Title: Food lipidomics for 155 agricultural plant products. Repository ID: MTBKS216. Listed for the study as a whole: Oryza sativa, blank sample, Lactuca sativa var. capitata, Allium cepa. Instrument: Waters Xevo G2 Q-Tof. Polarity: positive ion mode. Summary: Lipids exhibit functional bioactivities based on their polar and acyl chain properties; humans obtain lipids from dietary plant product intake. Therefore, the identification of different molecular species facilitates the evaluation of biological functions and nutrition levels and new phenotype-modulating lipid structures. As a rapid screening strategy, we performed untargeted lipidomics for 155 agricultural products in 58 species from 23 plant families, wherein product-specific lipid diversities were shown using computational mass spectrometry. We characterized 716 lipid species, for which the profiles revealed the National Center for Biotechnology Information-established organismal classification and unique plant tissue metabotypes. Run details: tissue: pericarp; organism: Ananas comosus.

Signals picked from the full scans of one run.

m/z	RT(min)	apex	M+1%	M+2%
422.3284	3.11	9.2e2	-	-
435.3082	3.11	8.1e2	-	-
190.9593	3.11	7.9e2	-	-
599.4087	3.11	7.2e2	-	-
116.1077	3.11	4.4e2	-	-
169.1320	3.11	4.0e2	-	-
430.3518	3.11	1.6e3	-	-
261.1508	3.11	7.3e2	-	-
429.2437	3.11	7.0e2	-	-
803.5387	3.11	4.7e2	-	-
451.3604	3.13	6.8e2	-	-
150.0269	3.14	9.5e2	-	-
422.3224	3.14	7.6e2	-	-
437.3481	3.14	4.7e2	-	-
188.9584	3.15	1.3e3	-	-
597.4145	3.15	1.0e3	-	-
523.3985	3.15	5.3e2	-	-
592.4604	3.16	5.7e2	56	-
301.2373	3.16	4.6e2	-	-
259.1891	3.16	4.6e2	-	-
427.3531	3.17	1.3e3	-	-
395.3632	3.17	1.1e3	-	-
371.0991	3.19	3.9e2	-	-
129.1016	3.19	5.8e2	-	-
338.3426	3.19	5.6e2	-	-
301.2165	3.19	4.7e2	-	-
566.3888	3.19	4.5e2	-	-
856.5160	3.21	5.8e2	-	-
181.1240	3.21	5.7e2	-	-
111.0945	3.21	5.2e2	-	-
566.3589	3.21	3.9e2	-	-
574.4315	3.23	9.3e2	-	-
518.4725	3.24	7.2e2	-	-
532.4927	3.24	5.1e2	-	-
563.4251	3.24	4.8e2	-	-
488.4402	3.25	1.0e3	-	-
533.3799	3.25	8.4e2	-	-
1142.8940	3.25	4.8e2	-	-
167.0310	3.26	6.0e2	-	-
1149.8512	3.27	8.2e2	-	-
